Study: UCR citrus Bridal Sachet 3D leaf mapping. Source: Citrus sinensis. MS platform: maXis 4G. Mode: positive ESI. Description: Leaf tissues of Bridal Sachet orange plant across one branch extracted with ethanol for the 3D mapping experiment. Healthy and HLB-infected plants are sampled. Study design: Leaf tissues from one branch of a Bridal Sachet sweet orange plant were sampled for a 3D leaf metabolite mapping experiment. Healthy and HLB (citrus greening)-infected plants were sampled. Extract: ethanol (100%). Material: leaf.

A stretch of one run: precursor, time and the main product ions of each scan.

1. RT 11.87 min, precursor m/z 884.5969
87.0387,3 | 89.0544,12 | 117.0934,5 | 121.0581,4 | 133.0844,14 | 147.0792,4 | 149.0921,3 | 167.0999,3 | 175.0873,7 | 177.1105,10 | 233.1934,16 | 276.1226,3 | 277.2172,10 | 279.0845,4 | 283.1793,3 | 354.9000,3 | 356.8751,3 | 379.8580,3 | 444.8360,3 | 449.2811,3 | 547.7732,3 | 601.9265,3 | 681.7917,3 | 707.0873,3 | 713.4473,11 | 714.4553,7 | 797.2089,4 | 799.0471,3 | 820.8123,3 | 835.4052,3 | 845.4820,3 | 867.5496,5 | 868.5439,5 | 871.5387,3 | 882.5955,4 | 884.5958,100

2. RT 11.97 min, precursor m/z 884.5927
87.0418,17 | 89.0535,28 | 133.0770,14 | 159.1178,9 | 161.1002,10 | 177.1277,9 | 199.0957,10 | 220.1218,8 | 223.1581,9 | 227.1163,8 | 233.1869,45 | 236.0314,11 | 262.0853,7 | 277.1807,7 | 277.2196,19 | 279.2242,8 | 319.2314,10 | 326.8173,8 | 355.0645,9 | 375.1963,14 | 425.9758,10 | 447.2597,16 | 471.3360,8 | 478.2818,9 | 514.7814,8 | 653.3890,8 | 653.5425,8 | 666.9995,9 | 669.4267,8 | 713.4595,17 | 714.4394,16 | 867.5754,11 | 868.5793,11 | 882.5997,11 | 882.6380,10 | 884.6023,100

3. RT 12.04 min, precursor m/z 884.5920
87.0395,10 | 89.0572,14 | 107.0828,5 | 117.0868,5 | 121.0627,6 | 122.0600,4 | 133.0826,12 | 147.0739,8 | 150.0905,5 | 169.0507,5 | 177.1141,7 | 231.1714,4 | 233.1881,14 | 277.2161,21 | 279.1637,7 | 347.1655,7 | 419.7811,5 | 425.9448,4 | 586.2817,4 | 615.6948,5 | 625.5706,5 | 630.4213,4 | 640.3589,4 | 668.4031,4 | 713.4509,27 | 714.4549,7 | 715.4782,8 | 731.4036,5 | 777.6273,5 | 817.0925,4 | 867.5742,6 | 868.5677,5 | 872.4999,4 | 880.1205,5 | 882.5660,5 | 884.5942,100

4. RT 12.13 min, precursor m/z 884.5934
89.0544,7 | 97.0640,4 | 121.0625,4 | 133.0834,12 | 147.0770,8 | 149.0944,5 | 159.0938,7 | 159.1152,4 | 165.0879,5 | 185.0686,5 | 221.1390,4 | 233.1962,12 | 234.1951,7 | 243.1113,5 | 277.2200,21 | 346.7832,4 | 365.2686,4 | 392.2068,4 | 403.8901,4 | 446.7193,4 | 478.7223,4 | 588.3303,4 | 595.3522,4 | 608.6193,5 | 611.8561,4 | 626.3896,5 | 666.8035,5 | 711.3293,4 | 712.4659,4 | 713.3746,4 | 713.4441,18 | 715.4555,5 | 820.4985,4 | 864.4561,4 | 882.7433,4 | 884.5992,100

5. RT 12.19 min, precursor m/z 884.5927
89.0561,25 | 117.0671,6 | 119.0388,5 | 121.0611,9 | 131.0596,6 | 133.0826,18 | 162.9947,5 | 177.1098,5 | 211.1283,7 | 221.1337,11 | 233.1897,30 | 235.9632,8 | 277.0612,6 | 277.2271,11 | 278.2155,5 | 365.2782,5 | 463.2610,5 | 561.2916,7 | 573.3535,5 | 581.3698,6 | 639.3536,5 | 640.3963,6 | 653.3759,5 | 713.4405,46 | 714.4347,8 | 714.4688,9 | 716.4581,6 | 741.7836,5 | 757.4688,10 | 787.3936,5 | 818.4649,5 | 843.9834,6 | 867.5486,9 | 867.5953,5 | 868.5709,7 | 884.5927,100

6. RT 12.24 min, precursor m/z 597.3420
87.9722,3 | 89.0537,3 | 175.9539,4 | 200.9529,4 | 310.3014,3 | 329.1238,4 | 363.2418,6 | 367.7117,4 | 405.7186,5 | 430.9143,6 | 431.9181,3 | 447.2308,4 | 449.0812,4 | 449.7472,2 | 460.8705,4 | 486.7910,3 | 523.2432,3 | 523.3208,4 | 535.2827,3 | 537.3340,7 | 539.3435,5 | 552.7642,4 | 554.4432,4 | 580.3293,3 | 593.2413,3 | 593.4797,4 | 594.3221,5 | 594.6046,4 | 594.8501,5 | 595.3509,48 | 597.3481,100

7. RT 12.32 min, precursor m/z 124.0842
83.0549,7 | 124.0833,100

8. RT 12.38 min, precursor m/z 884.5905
87.0387,4 | 89.0545,18 | 91.0476,4 | 117.0841,5 | 121.0622,9 | 131.0618,8 | 133.0806,5 | 147.0772,9 | 193.1086,5 | 210.1259,5 | 233.1910,12 | 247.2043,5 | 253.1471,3 | 259.1993,3 | 262.1031,4 | 271.1555,9 | 277.2142,9 | 278.2159,10 | 285.2160,5 | 315.1844,5 | 321.2344,7 | 375.1983,7 | 405.2708,4 | 523.1784,3 | 550.6275,4 | 567.2870,5 | 595.3202,3 | 713.4466,38 | 714.4545,4 | 809.7939,4 | 815.5131,4 | 845.5256,3 | 867.5676,6 | 868.5805,5 | 882.4453,4 | 884.5916,100

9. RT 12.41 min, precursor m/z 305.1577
140.0596,7 | 162.9041,9 | 184.8899,5 | 186.0481,15 | 212.2018,9 | 248.8646,8 | 259.8504,7 | 262.1277,10 | 262.8343,5 | 263.1057,11 | 303.1436,8 | 305.1573,100

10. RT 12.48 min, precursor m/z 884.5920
87.0345,5 | 89.0552,14 | 121.0744,6 | 133.0834,22 | 134.0851,4 | 175.0953,6 | 177.0645,6 | 177.1091,9 | 200.1015,6 | 233.1897,15 | 255.1595,4 | 259.2042,6 | 277.2104,6 | 302.8197,4 | 309.1841,4 | 397.2361,3 | 424.8835,4 | 435.2359,5 | 479.2580,4 | 519.7850,4 | 529.3112,3 | 581.3676,4 | 593.9521,3 | 639.3587,5 | 649.2550,4 | 713.4437,31 | 714.4606,16 | 715.4495,12 | 742.0039,4 | 757.4596,8 | 799.4636,4 | 801.4876,4 | 815.8436,4 | 818.4709,4 | 848.1028,5 | 884.5892,100

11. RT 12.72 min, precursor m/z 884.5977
87.0397,9 | 89.0533,18 | 89.0699,5 | 121.0666,4 | 131.0668,4 | 133.0845,13 | 141.0537,4 | 161.0920,3 | 165.0840,3 | 177.1080,5 | 209.1155,4 | 221.1369,7 | 233.1853,17 | 234.1943,4 | 260.2205,4 | 261.2252,5 | 277.2214,11 | 278.2219,4 | 299.1582,4 | 312.2816,6 | 403.9966,4 | 441.2723,4 | 463.2533,3 | 471.2993,3 | 484.7954,3 | 529.3300,4 | 548.6274,4 | 613.3096,3 | 669.4209,4 | 683.3871,4 | 713.4446,57 | 714.4489,21 | 715.8469,4 | 817.4443,5 | 867.5676,5 | 884.5908,100

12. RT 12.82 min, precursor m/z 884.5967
83.0813,5 | 87.0423,10 | 89.0553,30 | 115.0733,8 | 121.0682,6 | 123.0780,5 | 133.0816,14 | 140.0657,8 | 162.9030,5 | 165.0884,6 | 167.1001,6 | 177.1070,17 | 233.1882,31 | 243.1247,5 | 257.1382,6 | 257.1969,7 | 277.2169,23 | 278.2210,5 | 289.1937,6 | 303.1411,5 | 361.2292,9 | 463.2475,11 | 639.3715,10 | 669.4436,6 | 713.3217,7 | 713.4423,42 | 714.4591,25 | 715.4163,9 | 715.4798,10 | 716.4642,10 | 739.4326,6 | 865.9702,7 | 867.5854,16 | 880.6130,11 | 881.6843,7 | 884.5908,100

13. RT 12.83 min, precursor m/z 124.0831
123.9602,30 | 124.0312,9 | 124.0567,17 | 124.0840,100

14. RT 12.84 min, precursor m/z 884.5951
89.0559,24 | 121.0635,5 | 133.0744,5 | 134.0843,7 | 135.0790,4 | 147.0822,6 | 149.0951,9 | 163.1201,5 | 165.0858,8 | 171.0553,4 | 172.0078,4 | 178.1403,5 | 217.1613,5 | 218.0746,6 | 233.1887,19 | 247.2063,4 | 266.1626,4 | 277.2154,13 | 287.1397,4 | 297.8956,5 | 311.2894,4 | 323.2498,7 | 367.9854,6 | 384.2050,5 | 567.2786,4 | 582.4036,5 | 605.0529,4 | 606.3601,4 | 713.4475,49 | 714.4467,19 | 715.4434,14 | 801.4844,5 | 817.4747,4 | 824.5227,4 | 880.6137,4 | 884.5951,100

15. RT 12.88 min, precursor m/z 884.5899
87.0408,9 | 89.0551,61 | 107.0884,9 | 117.0666,6 | 119.0466,11 | 121.0664,16 | 133.0839,49 | 147.0814,15 | 149.0934,18 | 164.1127,6 | 165.0890,8 | 177.1049,6 | 195.9699,8 | 233.1864,46 | 243.1371,10 | 254.1480,8 | 259.1169,7 | 259.2040,9 | 265.9048,8 | 277.2119,16 | 352.8086,8 | 375.1887,10 | 439.9520,7 | 475.2119,9 | 505.6838,6 | 507.2873,7 | 525.2760,7 | 553.2983,6 | 713.4413,76 | 713.5056,9 | 714.4494,17 | 780.1624,7 | 867.5620,11 | 867.5952,11 | 868.6051,9 | 884.5938,100

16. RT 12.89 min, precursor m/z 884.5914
89.0559,13 | 119.0501,4 | 119.0843,6 | 121.0594,8 | 133.0790,14 | 134.0872,5 | 171.0599,5 | 175.0946,5 | 177.1090,11 | 177.1276,7 | 187.0751,5 | 192.9230,7 | 209.1189,8 | 220.9473,5 | 221.1420,7 | 233.1889,12 | 234.1929,11 | 249.1652,5 | 277.2261,8 | 278.2191,10 | 293.2206,5 | 366.2776,5 | 405.2738,6 | 504.6521,5 | 513.8004,5 | 611.3428,5 | 669.4427,8 | 712.7974,6 | 713.4378,55 | 714.4487,37 | 715.4131,6 | 715.9971,5 | 727.4342,6 | 867.5644,11 | 868.5710,9 | 884.5959,100

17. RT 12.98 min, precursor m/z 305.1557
80.9450,5 | 103.0488,8 | 243.1022,5 | 303.1420,21 | 305.1574,100

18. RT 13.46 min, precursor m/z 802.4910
90.0545,2 | 165.0940,3 | 169.0799,2 | 183.1006,3 | 199.0918,3 | 215.0836,5 | 216.1036,3 | 218.0715,3 | 228.1315,2 | 244.1288,3 | 246.1052,3 | 271.1505,6 | 279.2261,4 | 287.1483,11 | 331.1740,4 | 332.1832,3 | 347.1630,3 | 361.1697,2 | 387.2518,3 | 391.2045,3 | 404.8307,2 | 435.2300,5 | 447.2628,3 | 463.2466,6 | 464.2488,3 | 479.2502,5 | 487.2997,3 | 552.3417,3 | 669.4106,8 | 670.4147,6 | 685.4015,3 | 781.5073,3 | 798.5436,10 | 799.4276,4 | 799.5188,3 | 802.4988,100

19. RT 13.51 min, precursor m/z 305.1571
129.9867,7 | 246.1181,5 | 303.1036,4 | 303.1416,15 | 305.1561,100

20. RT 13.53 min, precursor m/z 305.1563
149.1158,8 | 202.0616,9 | 303.1184,14 | 305.1597,100

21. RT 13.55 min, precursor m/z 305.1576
304.1675,4 | 304.2935,16 | 304.9412,3 | 305.0816,3 | 305.1549,100 | 305.1972,9

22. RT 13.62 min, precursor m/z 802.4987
121.0624,3 | 155.0633,3 | 183.1025,2 | 184.1035,2 | 187.1266,3 | 213.1061,3 | 227.1229,4 | 233.1844,4 | 245.0978,2 | 271.1554,3 | 287.1464,4 | 303.1309,4 | 331.1707,4 | 347.1960,2 | 420.2193,2 | 463.2456,5 | 479.2547,4 | 507.2737,3 | 523.2654,4 | 551.2759,3 | 551.3021,2 | 552.2918,2 | 552.3288,2 | 567.2986,5 | 578.3261,3 | 669.4009,5 | 713.4410,2 | 729.4039,3 | 730.4120,2 | 731.4037,2 | 757.4832,3 | 794.2444,2 | 798.5423,7 | 798.5790,4 | 799.5416,3 | 802.4993,100

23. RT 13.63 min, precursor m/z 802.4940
134.0892,2 | 169.0827,2 | 185.0753,1 | 199.0898,2 | 227.1355,2 | 232.0898,2 | 235.1151,2 | 243.1217,3 | 244.1125,2 | 255.1564,1 | 257.1279,2 | 271.1481,2 | 277.2180,3 | 278.2204,2 | 287.0837,1 | 287.1445,2 | 288.1545,2 | 303.1458,2 | 347.1691,1 | 375.1953,5 | 435.2228,2 | 479.2411,2 | 507.2899,2 | 523.2769,2 | 669.4144,12 | 670.4294,3 | 713.4534,2 | 729.3452,2 | 729.4063,2 | 764.8289,2 | 764.9869,2 | 798.5032,4 | 798.5522,10 | 799.4576,2 | 799.5521,5 | 802.4992,100

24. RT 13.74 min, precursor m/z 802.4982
127.0304,2 | 155.0621,4 | 157.0189,2 | 158.9625,2 | 171.0603,4 | 177.1074,2 | 183.0977,2 | 188.0663,1 | 199.0921,5 | 200.0975,2 | 216.9169,2 | 230.1141,2 | 243.1287,2 | 257.1432,2 | 276.1235,2 | 287.0615,1 | 347.1557,2 | 375.2071,2 | 419.2307,2 | 420.2252,2 | 435.2075,2 | 437.2216,2 | 463.2549,4 | 523.2774,2 | 551.3025,4 | 567.2933,2 | 581.3690,3 | 669.4238,5 | 713.4500,2 | 713.4866,2 | 729.4029,4 | 757.4207,2 | 798.5561,7 | 799.4841,2 | 799.5466,5 | 802.4987,100

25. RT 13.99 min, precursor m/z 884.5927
90.9705,5 | 121.0602,9 | 131.0652,5 | 133.0850,35 | 134.9920,5 | 147.0774,6 | 149.0981,8 | 155.0657,5 | 165.0882,11 | 177.1110,11 | 233.1895,27 | 235.9615,6 | 255.1529,7 | 271.1486,5 | 271.1885,9 | 276.9388,5 | 277.2124,25 | 287.1373,5 | 353.1865,10 | 391.1940,5 | 413.0279,5 | 458.9106,6 | 485.1905,7 | 537.3152,6 | 625.3930,10 | 683.3704,6 | 713.4416,60 | 714.4474,52 | 725.9558,8 | 757.4937,16 | 758.4702,8 | 799.4818,6 | 817.4130,5 | 867.5844,14 | 868.5507,10 | 884.5944,100

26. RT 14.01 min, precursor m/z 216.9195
80.9443,83 | 87.9696,24 | 90.9721,100 | 121.1059,32 | 153.9305,21 | 198.0981,20 | 215.0857,22

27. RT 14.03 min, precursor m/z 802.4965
127.0314,1 | 132.9863,2 | 149.0965,2 | 171.0612,2 | 177.1141,3 | 178.1318,2 | 215.0798,2 | 234.1903,3 | 252.8815,2 | 259.1211,3 | 277.2170,2 | 287.1475,4 | 288.1444,2 | 303.1363,3 | 347.1623,2 | 375.2000,4 | 383.9221,1 | 419.2187,2 | 435.2151,3 | 463.2393,2 | 464.2293,2 | 479.2499,4 | 523.2725,2 | 531.8191,2 | 551.3229,2 | 552.3165,2 | 568.2956,2 | 636.4620,1 | 669.4212,6 | 670.4247,4 | 729.3937,3 | 757.4376,2 | 798.5433,9 | 799.4637,2 | 799.5393,5 | 802.4976,100

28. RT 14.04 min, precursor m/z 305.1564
80.9413,4 | 303.1021,4 | 303.1455,10 | 305.1542,100

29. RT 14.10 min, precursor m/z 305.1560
80.9441,7 | 212.2341,6 | 234.8983,5 | 303.0986,4 | 303.1448,27 | 305.1572,100

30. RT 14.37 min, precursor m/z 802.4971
87.0393,2 | 131.0692,2 | 135.1078,2 | 207.1265,2 | 216.0929,2 | 226.9487,3 | 243.1196,2 | 265.1397,2 | 271.1466,3 | 277.2094,3 | 278.2191,2 | 279.2156,2 | 304.2310,2 | 311.2915,41 | 312.2946,4 | 315.1632,2 | 463.2371,3 | 519.3242,2 | 523.2610,2 | 567.2893,3 | 669.4159,8 | 670.4111,2 | 689.3627,2 | 730.4026,4 | 798.5392,4 | 798.6436,10 | 799.5590,2 | 799.6466,5 | 800.6536,3 | 802.4980,100

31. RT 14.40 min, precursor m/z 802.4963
89.0523,2 | 133.0815,3 | 162.9911,2 | 171.0595,3 | 177.1118,2 | 188.0593,3 | 199.0928,2 | 215.0900,2 | 216.9419,2 | 232.0944,2 | 243.1211,3 | 288.1430,2 | 311.2919,22 | 312.2992,5 | 375.2004,4 | 405.2644,2 | 419.2318,2 | 463.2551,4 | 479.2425,3 | 519.3320,2 | 552.2942,2 | 567.2962,3 | 625.3949,2 | 634.7802,2 | 669.4125,8 | 670.4203,4 | 671.4214,2 | 729.4020,4 | 798.5409,8 | 798.6428,10 | 799.4782,2 | 799.5432,3 | 799.5799,4 | 799.6440,9 | 800.5515,2 | 802.4971,100

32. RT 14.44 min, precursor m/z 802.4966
90.9726,3 | 184.8867,2 | 185.0760,3 | 199.0928,6 | 216.9237,2 | 232.0854,2 | 234.1960,3 | 243.1200,3 | 246.1056,2 | 271.1509,3 | 273.1242,2 | 277.2225,2 | 287.1380,2 | 289.1259,2 | 311.2848,4 | 331.1762,3 | 375.1964,6 | 381.8113,2 | 391.1927,3 | 419.2284,2 | 463.2432,6 | 523.2550,2 | 567.2954,3 | 580.8316,3 | 625.3904,2 | 669.4240,10 | 670.4190,5 | 729.4091,2 | 798.5507,6 | 798.6376,3 | 799.4772,2 | 799.5513,3 | 799.5956,2 | 799.6331,3 | 800.4420,2 | 802.4971,100

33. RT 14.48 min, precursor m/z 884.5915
87.0369,4 | 88.0429,3 | 89.0550,21 | 90.9716,5 | 121.0639,6 | 133.0840,18 | 147.0731,4 | 148.0787,3 | 149.0967,5 | 172.0639,3 | 226.9236,3 | 233.1852,15 | 234.1935,7 | 277.2115,4 | 278.2099,3 | 297.1656,4 | 297.1935,3 | 298.8827,4 | 305.2394,3 | 339.0763,4 | 381.1000,4 | 414.8108,3 | 472.2753,3 | 510.2985,4 | 544.8531,3 | 625.7405,4 | 713.4570,7 | 715.4371,3 | 746.3953,4 | 746.9396,3 | 757.4722,5 | 758.4603,7 | 815.7198,4 | 867.5818,8 | 882.6392,4 | 884.5894,100

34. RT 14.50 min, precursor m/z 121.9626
121.0696,12 | 121.0852,14 | 121.9624,100

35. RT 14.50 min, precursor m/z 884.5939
89.0552,37 | 105.0612,6 | 118.0749,8 | 133.0852,13 | 135.0781,6 | 147.0748,6 | 150.0645,7 | 177.1111,16 | 193.1199,5 | 197.9686,6 | 220.1293,6 | 226.9507,7 | 232.1757,8 | 233.1895,40 | 253.1643,8 | 260.2108,6 | 277.2207,18 | 329.1539,6 | 349.1789,5 | 409.8874,8 | 438.1915,5 | 463.2463,7 | 501.0576,6 | 616.8410,6 | 625.3889,7 | 643.7620,6 | 687.0632,6 | 713.4805,8 | 714.4222,5 | 757.4737,18 | 784.6750,9 | 860.1975,7 | 867.4084,6 | 867.5413,7 | 868.6042,6 | 884.5959,100

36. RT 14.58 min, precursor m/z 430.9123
89.0566,13 | 90.9736,38 | 133.0785,10 | 158.9605,43 | 177.1138,5 | 178.1134,6 | 184.8952,4 | 201.0735,5 | 209.1284,7 | 226.9496,100 | 227.9582,6 | 278.2292,7 | 282.1385,4 | 283.1821,5 | 294.9388,8 | 368.1980,7 | 379.2550,7 | 391.1960,4 | 415.2546,26 | 420.7865,7 | 423.7650,5 | 428.1119,6 | 428.2253,12 | 428.7260,15 | 429.2598,5

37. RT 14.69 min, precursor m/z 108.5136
75.9387,13 | 87.0003,100 | 87.9992,12 | 90.9459,16 | 95.0054,39 | 96.0052,81 | 98.0026,16 | 98.0123,20 | 99.9397,19 | 105.0115,16 | 105.0233,20

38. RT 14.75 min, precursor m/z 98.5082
77.9935,10 | 86.0039,11 | 87.0008,96 | 87.0773,15 | 87.9998,13 | 88.9968,13 | 90.9423,13 | 96.0052,100

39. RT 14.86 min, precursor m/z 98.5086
75.9170,7 | 77.9957,4 | 78.9948,8 | 86.9998,100 | 88.0022,5 | 90.0005,6 | 90.9455,6 | 92.0869,9 | 95.0079,10 | 96.0057,64 | 96.9893,6 | 97.0067,8

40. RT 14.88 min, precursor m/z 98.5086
86.0024,11 | 86.9999,100 | 87.9998,12 | 88.0171,7 | 88.9471,5 | 90.9400,9 | 96.0052,90

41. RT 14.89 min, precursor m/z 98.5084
86.9991,83 | 90.9439,14 | 95.0102,11 | 96.0055,100

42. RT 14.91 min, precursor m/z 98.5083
77.9970,7 | 82.9915,5 | 86.0030,7 | 86.9784,6 | 86.9995,100 | 88.9530,6 | 90.9442,6 | 96.0049,60
